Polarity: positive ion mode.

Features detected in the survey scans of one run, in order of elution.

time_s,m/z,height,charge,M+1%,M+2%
1024,554.514,6.0e1,-,-,-
1024,732.650,4.4e1,-,-,-
1024,586.478,3.5e1,-,-,-
1024,182.190,3.3e1,-,-,-
1024,736.667,3.1e1,-,-,-
1024,756.654,2.4e1,-,-,-
1024,806.693,1.9e1,-,-,-
1024,619.387,1.7e1,-,-,-
1024,236.978,1.6e1,-,-,-
1024,705.762,1.2e1,-,-,-
1025,607.541,7.6e1,-,-,-
1025,624.587,7.5e1,-,-,-
1025,591.515,6.3e1,-,-,-
1025,588.505,5.8e1,-,-,-
1025,706.647,5.3e1,-,-,-
1025,704.632,5.3e1,-,-,-
1025,540.497,5.3e1,-,-,-
1025,665.627,4.7e1,-,-,-
1025,565.492,4.5e1,-,-,-
1025,684.582,4.2e1,-,-,-
1025,443.294,3.7e1,-,-,-
1025,102.128,2.9e1,-,-,-
1025,547.441,2.8e1,-,-,-
1025,215.118,2.8e1,-,-,-
1025,731.659,2.7e1,-,-,-
1025,523.458,2.6e1,-,-,-
1025,571.557,1.6e1,-,-,-
1025,645.551,5.8e1,-,-,-
1025,643.542,4.2e1,-,-,-
1025,535.459,3.3e1,-,-,-
1025,766.677,3.2e1,-,-,-
1025,558.450,3.1e1,-,-,-
1025,186.141,2.6e1,-,-,-
1025,747.671,2.4e1,-,-,-
1025,544.446,2.4e1,-,-,-
1025,464.370,2.3e1,-,-,-
1025,480.418,2.3e1,-,-,-
1026,605.530,6.3e1,-,-,-
1026,512.479,4.5e1,-,-,-
1026,700.610,4.4e1,-,-,-
1026,520.446,3.8e1,-,-,-
1026,368.370,3.8e1,-,-,-
1026,498.455,3.0e1,-,-,-
1026,758.665,3.0e1,-,-,-
1026,518.428,2.5e1,-,-,-
1026,733.699,1.6e1,-,-,-
1026,613.486,2.8e1,-,-,-
1026,782.640,2.1e1,-,-,-
1027,630.541,6.6e1,-,-,-
1027,702.626,5.3e1,-,-,-
1027,556.536,3.3e1,-,-,-
1027,146.981,3.3e1,-,-,-
1027,680.423,3.1e1,-,-,-
1027,687.609,2.9e1,-,-,-
1027,391.268,2.8e1,-,-,-
1027,103.960,1.7e1,-,-,-
1027,735.487,1.3e1,-,-,-
1027,638.591,7.5e1,-,-,-
1027,568.529,7.2e1,-,-,-
1027,665.608,5.6e1,-,-,-
1027,577.501,4.9e1,-,-,-
1027,561.460,3.1e1,-,-,-
1028,548.471,6.8e1,-,-,-
1028,631.542,5.1e1,-,-,-
1028,537.472,4.1e1,-,-,-
1028,686.153,3.0e1,-,-,-
1028,401.913,2.6e1,-,-,-
1028,427.276,1.9e1,-,-,-
1028,531.431,1.8e1,-,-,-
1028,581.539,7.6e1,-,-,-
1028,633.547,6.6e1,-,-,-
1028,603.513,6.3e1,-,-,-
1028,540.505,6.2e1,1,49,-
1028,526.496,6.2e1,-,-,-
1028,524.474,5.9e1,-,-,-
1028,657.554,4.8e1,-,-,-
1028,622.392,4.0e1,-,-,-
1028,326.858,2.5e1,-,-,-
1029,581.524,6.5e1,-,-,-
1029,273.156,5.5e1,-,-,-
1029,565.505,5.4e1,-,-,-
1029,508.447,5.0e1,-,-,-
1029,687.594,4.4e1,-,-,-
1029,531.354,3.3e1,-,-,-
1029,519.429,2.0e1,-,-,-
1029,658.570,6.5e1,-,-,-
1029,603.500,5.7e1,-,-,-
1029,684.150,5.2e1,-,-,-
1029,685.152,3.7e1,-,-,-
1029,304.958,2.8e1,-,-,-
1029,492.412,2.4e1,-,-,-
1029,466.411,1.7e1,-,-,-
1029,780.650,1.7e1,-,-,-
1029,745.550,1.6e1,-,-,-
1029,741.826,1.2e1,-,-,-
1029,406.309,1.2e1,-,-,-
1030,635.567,6.8e1,-,-,-
1030,686.597,6.2e1,-,-,-
1030,577.497,5.2e1,-,-,-
1030,539.497,4.2e1,-,-,-
1030,572.455,3.5e1,-,-,-
1030,724.625,3.2e1,-,-,-
1030,598.589,3.1e1,-,-,-
1030,498.856,2.4e1,-,-,-
1030,574.484,6.8e1,-,-,-
1030,628.528,6.8e1,-,-,-
1030,597.565,6.7e1,-,-,-
1030,614.509,6.1e1,-,-,-
1030,588.511,6.0e1,-,-,-
1030,560.466,5.2e1,-,-,-
1030,510.466,5.1e1,-,-,-
1030,553.505,4.9e1,-,-,-
1030,551.486,4.6e1,-,-,-
1030,362.903,4.0e1,-,-,-
1030,654.614,3.7e1,-,-,-
1030,699.601,3.4e1,-,-,-
1030,859.533,3.4e1,-,-,-
1030,573.459,3.1e1,-,-,-
1030,569.535,3.1e1,-,-,-
1030,558.457,3.0e1,-,-,-
1030,559.458,2.9e1,-,-,-
1030,514.492,2.6e1,-,-,-
1030,359.228,2.2e1,-,-,-
1030,543.524,1.7e1,-,-,-
1031,421.297,7.2e1,-,-,-
1031,420.299,5.3e1,-,-,-
1031,736.648,4.4e1,-,-,-
1031,365.867,1.9e1,-,-,-
1032,633.561,6.5e1,-,-,-
1032,536.477,6.3e1,-,-,-
1032,672.584,6.3e1,-,-,-
1032,413.242,5.8e1,-,-,-
1032,555.531,3.2e1,-,-,-
1032,690.625,7.0e1,-,-,-
1032,652.606,7.0e1,-,-,-
1032,645.543,5.6e1,-,-,-
1032,669.558,4.9e1,-,-,-
1032,684.579,3.9e1,-,-,-
1032,712.613,3.9e1,-,-,-
1032,229.135,3.8e1,-,-,-
1032,535.450,3.6e1,-,-,-
1032,663.414,3.2e1,-,-,-
1032,506.429,2.5e1,-,-,-
1032,186.145,2.1e1,-,-,-
1033,700.623,5.3e1,-,-,-
1033,537.480,4.7e1,-,-,-
1033,422.312,4.0e1,-,-,-
1033,498.466,3.6e1,-,-,-
1033,687.602,3.3e1,-,-,-
1033,653.650,2.6e1,-,-,-
1033,518.437,2.5e1,-,-,-
1033,692.627,7.3e1,-,-,-
1033,601.499,5.1e1,-,-,-
1033,708.671,5.0e1,-,-,-
1033,129.991,4.9e1,-,-,-
1033,534.456,4.9e1,-,-,-
1033,732.662,4.6e1,-,-,-
1033,693.641,4.0e1,-,-,-
1033,570.546,3.9e1,-,-,-
1033,685.572,3.4e1,-,-,-
1033,493.407,2.1e1,-,-,-
1033,259.142,1.4e1,-,-,-
1034,562.483,7.4e1,-,-,-
1034,647.564,6.6e1,-,-,-
1034,442.278,6.1e1,-,-,-
1034,653.606,3.5e1,-,-,-
1034,639.505,3.0e1,-,-,-
1034,490.404,1.3e1,-,-,-
1034,560.477,5.1e1,-,-,-
1034,512.482,4.3e1,-,-,-
1034,496.443,3.8e1,-,-,-
1034,523.468,3.3e1,-,-,-
1034,556.537,3.1e1,-,-,-
1034,217.099,1.5e1,-,-,-
1035,616.529,7.7e1,-,-,-
1035,645.555,6.9e1,-,-,-
1035,579.520,6.3e1,-,-,-
1035,565.502,5.5e1,-,-,-
1035,487.326,5.4e1,-,-,-
1035,563.483,4.7e1,-,-,-
1035,665.621,4.0e1,-,-,-
1035,518.430,3.4e1,-,-,-
1035,182.190,3.4e1,-,-,-
1035,215.118,2.8e1,-,-,-
1035,552.517,7.6e1,-,-,-
1035,621.556,7.3e1,-,-,-
1035,672.577,6.8e1,-,-,-
1035,704.620,6.5e1,-,-,-
1035,691.452,2.8e1,-,-,-
1035,543.410,2.2e1,-,-,-
1035,484.459,1.9e1,-,-,-
1036,605.523,7.4e1,-,-,-
1036,649.587,6.2e1,-,-,-
1036,229.132,4.5e1,-,-,-
1036,537.868,3.0e1,-,-,-
1036,492.414,2.6e1,-,-,-
1036,509.450,2.3e1,-,-,-
1036,499.464,1.6e1,-,-,-
1036,147.931,1.4e1,-,-,-
1036,536.472,5.9e1,-,-,-
